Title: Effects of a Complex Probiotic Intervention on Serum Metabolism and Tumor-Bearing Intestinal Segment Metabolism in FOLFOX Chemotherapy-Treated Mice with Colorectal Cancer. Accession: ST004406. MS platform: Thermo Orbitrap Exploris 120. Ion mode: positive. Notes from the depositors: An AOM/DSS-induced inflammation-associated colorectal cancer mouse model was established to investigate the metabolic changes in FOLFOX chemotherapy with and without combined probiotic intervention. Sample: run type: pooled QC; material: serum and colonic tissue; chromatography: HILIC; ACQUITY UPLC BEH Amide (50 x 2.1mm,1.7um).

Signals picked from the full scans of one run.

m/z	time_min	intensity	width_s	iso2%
153.077	3.75	3.6e5	3	-
190.107	3.75	3.5e5	3	-
290.160	3.76	2.3e6	2	-
276.001	3.76	1.2e6	4	-
317.218	3.76	9.5e5	5	-
549.281	3.76	7.2e5	3	-
375.260	3.76	7.0e5	3	-
365.105	3.76	5.9e5	3	-
388.255	3.76	5.3e5	3	-
357.225	3.76	4.7e5	6	-
318.177	3.76	4.6e5	3	-
302.208	3.76	4.3e5	3	-
480.257	3.76	3.5e5	5	-
407.080	3.76	3.5e5	3	-
374.240	3.76	3.2e5	3	-
432.257	3.76	3.0e5	3	-
400.255	3.76	2.8e5	3	-
135.060	3.76	2.8e5	3	-
192.024	3.77	3.3e6	4	-
578.305	3.77	2.7e6	3	-
198.085	3.77	2.4e6	6	-
198.038	3.77	1.4e6	4	-
429.062	3.77	1.3e6	4	-
361.059	3.77	1.2e6	3	-
214.059	3.77	9.1e5	5	-
367.073	3.77	8.6e5	3	-
215.139	3.77	8.4e5	3	-
219.134	3.77	6.4e5	3	-
242.115	3.77	6.3e5	3	-
207.998	3.77	5.3e5	3	-
442.277	3.77	5.0e5	5	-
360.225	3.77	4.7e5	3	-
193.126	3.77	4.6e5	14	-
345.225	3.77	3.2e5	4	-
281.107	3.77	3.1e5	9	-
381.079	3.77	2.6e5	3	-
372.142	3.78	7.7e5	3	-
284.135	3.78	6.2e5	11	-
371.241	3.78	6.1e5	5	-
157.061	3.78	5.7e5	3	-
265.111	3.78	5.6e5	14	-
270.119	3.78	5.5e5	9	-
151.116	3.78	4.8e5	16	-
444.282	3.78	4.7e5	3	-
289.187	3.78	4.7e5	3	-
234.123	3.78	4.6e5	5	-
214.006	3.78	4.6e5	3	-
181.085	3.78	4.6e5	3	-
402.246	3.78	4.1e5	7	-
446.236	3.78	3.9e5	4	-
229.154	3.78	3.6e5	6	-
446.273	3.78	3.1e5	3	-
206.152	3.78	3.0e5	15	-
170.092	3.79	2.0e6	15	-
284.161	3.79	1.9e6	5	-
249.108	3.79	1.2e6	5	-
346.172	3.79	9.4e5	4	-
201.087	3.79	9.3e5	3	-
203.139	3.79	8.5e5	5	-
213.098	3.79	8.3e5	14	-
347.044	3.79	7.8e5	3	-
95.060	3.79	6.4e5	12	-
255.098	3.79	5.9e5	15	-
415.047	3.79	5.6e5	2	-
221.642	3.79	4.9e5	4	-
447.725	3.79	4.8e5	3	-
333.059	3.79	4.2e5	6	-
369.026	3.79	4.0e5	3	-
186.124	3.79	3.8e5	10	-
129.066	3.79	3.6e5	15	-
130.097	3.79	3.1e5	14	-
328.161	3.79	3.0e5	4	-
404.225	3.79	3.0e5	3	-
353.058	3.79	2.6e5	3	-
178.009	3.80	3.5e6	6	-
288.130	3.80	6.4e5	4	-
156.149	3.80	4.4e5	15	-
404.058	3.80	3.8e5	3	-
177.025	3.80	3.3e5	7	-
357.008	3.81	2.1e6	2	-
376.993	3.81	1.4e6	3	-
359.007	3.81	1.3e6	2	-
333.028	3.81	1.0e6	5	-
168.077	3.81	8.2e5	13	-
193.983	3.81	6.4e5	6	-
176.066	3.81	5.9e5	3	-
332.146	3.81	4.6e5	3	-
116.034	3.81	3.2e5	5	-
349.002	3.81	3.2e5	5	-
288.229	3.81	3.0e5	6	-
231.134	3.81	2.6e5	7	-
116.071	3.83	2.2e6	14	-
174.087	3.83	2.2e6	14	-
314.171	3.83	1.5e6	9	-
120.065	3.83	1.1e6	16	-
104.071	3.83	6.9e5	15	-
88.039	3.83	6.5e5	5	-
231.098	3.83	5.9e5	3	-
252.073	3.83	5.8e5	3	-
602.308	3.83	5.5e5	5	-
